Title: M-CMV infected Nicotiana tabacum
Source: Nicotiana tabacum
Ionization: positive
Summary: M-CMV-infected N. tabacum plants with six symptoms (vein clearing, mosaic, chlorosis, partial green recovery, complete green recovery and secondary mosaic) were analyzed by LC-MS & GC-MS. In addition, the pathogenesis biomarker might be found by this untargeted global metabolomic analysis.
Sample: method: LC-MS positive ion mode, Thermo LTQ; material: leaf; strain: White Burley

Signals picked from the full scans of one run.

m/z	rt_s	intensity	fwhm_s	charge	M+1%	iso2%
699.6	324	8.3e5	2	1	42	10
694.3	324	3.9e5	2	1	35	9
767.2	324	7.9e4	2	1	49	-
635.4	324	1.7e5	2	-	-	-
295.3	324	6.8e4	2	-	-	-
636.3	325	3.2e5	2	-	-	-
559.5	325	1.7e5	4	-	-	-
634.6	325	1.4e5	2	-	-	-
303.4	325	1.4e5	4	-	-	-
577.6	325	5.8e4	2	-	-	-
577.0	325	5.6e4	2	-	-	-
289.3	325	2.1e6	2	1	32	5
329.4	325	9.8e5	2	1	22	4
271.3	325	6.3e5	2	1	24	15
306.2	325	2.3e5	2	1	33	8
632.5	325	9.5e4	4	1	57	-
397.2	325	7.2e4	2	-	-	-
324.1	325	6.4e5	2	-	-	-
323.4	325	8.0e4	2	-	-	-
304.2	326	8.3e5	2	-	-	-
309.3	326	1.1e5	2	-	-	-
933.5	327	1.7e5	6	1	39	12
931.8	327	7.4e4	4	-	-	-
537.5	327	3.4e5	2	1	32	5
532.3	327	2.3e5	2	1	24	6
937.8	327	1.6e6	4	1	52	15
932.5	328	4.0e5	5	-	-	-
940.9	328	7.5e4	4	1	31	-
268.1	328	6.1e4	1	-	-	-
316.2	329	1.0e5	2	1	24	-
299.3	329	6.5e4	2	-	-	-
289.3	329	1.7e6	2	1	22	3
329.4	329	7.8e5	2	1	21	-
635.3	329	6.9e5	2	1	38	-
271.3	329	5.5e5	2	1	26	-
306.2	329	5.2e5	2	1	24	-
305.5	329	1.2e5	2	-	-	-
559.5	329	9.4e4	2	1	48	-
634.5	329	9.2e4	2	-	-	-
303.4	329	6.7e4	2	-	-	-
793.8	330	7.1e4	3	-	-	-
799.8	330	8.4e5	3	1	46	14
520.5	330	5.5e4	3	1	30	-
794.4	331	3.2e5	4	1	41	18
379.2	331	2.6e5	2	1	30	5
637.5	331	7.5e4	2	1	49	-
723.8	332	7.8e4	2	1	46	15
780.7	332	2.6e5	4	1	50	27
329.4	332	8.0e4	2	1	33	-
324.2	332	5.8e4	2	-	-	-
677.8	332	5.8e4	3	1	54	21
318.2	332	5.6e4	5	-	-	-
758.7	333	3.8e5	5	1	46	26
963.9	334	1.3e5	4	1	54	-
325.4	335	1.2e5	1	1	15	-
320.3	335	8.3e4	2	1	32	-
716.5	335	6.3e4	5	-	-	-
885.7	336	3.4e5	10	1	60	-
907.7	336	1.6e5	10	-	-	-
332.2	336	1.1e5	2	1	22	-
717.7	336	5.9e4	3	1	29	-
908.7	337	1.2e5	10	-	-	-
758.1	337	6.4e4	6	-	-	-
308.0	337	6.8e4	2	-	-	-
270.4	339	5.8e4	2	-	-	-
731.8	339	5.5e4	2	1	42	17
444.4	340	1.5e5	2	1	33	7
699.7	340	1.3e5	19	-	-	-
449.7	340	6.5e4	2	1	27	-
721.8	340	6.2e4	14	-	-	-
536.2	340	1.6e5	2	1	49	-
538.2	341	5.7e4	3	1	42	15
412.3	341	1.0e5	2	1	37	-
871.8	343	1.2e6	15	1	60	20
894.7	343	1.3e5	12	-	-	-
829.8	343	1.3e5	2	1	39	-
601.6	343	9.8e4	2	1	54	13
951.8	343	7.5e4	3	1	39	-
654.8	343	5.5e4	6	1	54	-
256.4	344	1.9e5	2	1	23	4
306.3	344	1.2e5	2	1	24	-
289.3	344	6.9e4	2	-	-	-
278.5	344	6.0e4	2	-	-	-
915.9	344	5.4e4	5	1	41	-
874.9	344	5.8e4	12	-	-	-
832.0	345	5.6e4	5	-	-	-
282.5	346	9.3e4	2	1	23	-
630.5	346	3.0e5	3	1	45	13
635.7	346	1.7e5	3	1	55	16
895.8	346	6.7e4	3	-	-	-
613.7	346	6.5e4	5	-	-	-
348.2	346	2.8e6	2	1	19	3
353.4	346	2.0e6	2	1	21	3
683.0	346	1.0e6	2	1	44	10
331.3	346	3.2e5	2	1	20	5
893.7	346	2.2e5	11	-	-	-
887.8	346	2.0e5	12	1	62	23
909.8	346	1.1e5	12	1	55	-
421.1	346	1.0e5	2	-	-	-
612.5	346	9.1e4	6	-	-	-
772.5	346	8.9e4	3	1	39	-
313.4	346	6.3e4	2	1	32	-
777.9	347	9.8e4	6	-	-	-
601.6	348	6.5e4	3	1	38	-
779.9	350	1.8e5	6	1	51	24
778.8	350	5.8e4	8	-	-	-
756.7	350	1.3e5	4	1	40	19
774.4	351	7.9e4	4	-	-	-
941.9	351	8.5e4	5	1	58	23
813.8	352	1.5e5	2	1	39	23
782.8	352	9.5e4	4	1	51	-
770.4	353	6.2e4	4	1	49	-
775.8	353	1.7e5	4	1	47	-
787.8	354	8.7e4	7	-	-	-
636.5	355	8.1e4	5	1	42	-
551.5	356	1.6e5	3	1	38	12
568.6	356	1.0e5	2	1	49	11
599.5	356	8.7e4	2	1	37	20
811.8	356	1.0e5	4	1	53	-
786.8	358	1.6e5	7	-	-	-
680.4	358	1.4e5	3	1	52	20
685.7	358	5.5e4	3	1	49	-
663.6	358	2.5e5	4	1	54	15
806.8	358	2.2e5	2	1	66	-
808.8	358	2.0e5	3	1	49	22
784.8	358	1.1e5	4	1	62	-
806.0	358	9.5e4	4	-	-	-
284.4	358	1.4e5	2	1	18	-
939.9	360	8.1e5	4	1	53	18
391.2	360	4.5e5	2	1	24	7
934.5	360	1.8e5	4	1	52	24
413.5	360	1.4e5	2	1	23	7
770.4	361	3.1e5	5	1	57	14
388.1	361	8.0e4	2	1	31	-
738.0	362	1.7e5	2	-	-	-
376.3	362	3.0e6	2	1	20	3
739.1	362	2.1e6	2	1	29	-
381.5	362	1.8e6	2	1	22	3
359.3	362	3.1e5	2	1	22	3
769.9	362	6.0e4	4	-	-	-
700.6	363	2.2e5	25	1	54	-
714.5	363	7.1e4	4	-	-	-
775.8	364	7.7e5	6	1	44	18
801.8	365	1.9e6	3	1	45	-
796.5	365	2.9e5	5	1	55	22
965.9	366	3.2e5	3	1	64	-
742.6	366	6.3e4	5	1	57	27
907.6	366	6.4e4	4	1	76	-
811.3	367	2.7e6	2	1	54	-
805.5	367	2.6e6	2	-	-	-
807.1	367	7.8e5	2	-	-	-
417.5	367	4.8e5	2	1	31	5
810.3	367	2.9e5	2	-	-	-
826.5	367	8.0e4	1	-	-	-
827.3	367	6.9e4	3	1	36	18
410.5	367	6.0e4	3	-	-	-
395.3	367	6.7e6	2	1	24	4
811.2	367	3.1e6	3	1	47	-
804.9	367	2.4e6	3	-	-	-
411.9	367	2.2e5	2	-	-	-
808.8	367	8.9e4	3	-	-	-
803.9	368	4.2e5	5	-	-	-
907.2	368	5.4e4	8	-	-	-
586.4	369	1.4e5	6	1	38	12
613.6	369	8.9e4	5	1	43	-
607.9	369	5.8e4	5	-	-	-
589.7	370	2.1e5	3	1	37	28
960.5	370	8.3e4	3	1	61	-
608.5	370	4.5e5	4	-	-	-
967.9	370	1.1e5	5	1	47	-
908.3	370	5.3e4	7	1	72	-
609.8	372	4.2e5	4	-	-	-
615.8	372	1.0e5	6	1	46	-
906.0	372	5.5e4	13	-	-	-
882.0	372	5.3e4	14	-	-	-
610.5	372	1.0e6	6	1	41	10
634.6	373	1.8e5	4	1	46	18
798.5	373	6.1e4	5	-	-	-
931.8	374	3.1e5	2	1	50	19
926.5	374	2.0e5	2	1	45	19
800.5	374	1.9e5	6	-	-	-
805.9	374	1.5e5	6	1	48	-
160.9	374	8.7e4	10	-	-	-
885.8	375	1.4e5	10	-	-	-
740.6	375	7.7e4	5	1	60	-
886.8	376	8.9e4	11	-	-	-
784.5	376	6.3e4	5	1	47	25
638.7	377	6.8e4	4	1	52	-
881.9	377	5.7e4	3	-	-	-
880.3	378	6.8e4	7	-	-	-
95.5	379	6.0e4	3	-	-	-
198.9	379	8.2e4	18	-	-	-
96.8	380	1.1e6	12	1	4	-
96.1	382	3.6e5	7	-	-	-
182.0	382	9.8e4	8	-	-	-
195.8	386	2.2e5	21	-	-	-
84.0	387	9.6e4	24	-	-	-
95.5	387	5.4e4	9	-	-	-
198.1	388	7.5e4	28	-	-	-
96.1	395	9.0e4	5	-	-	-
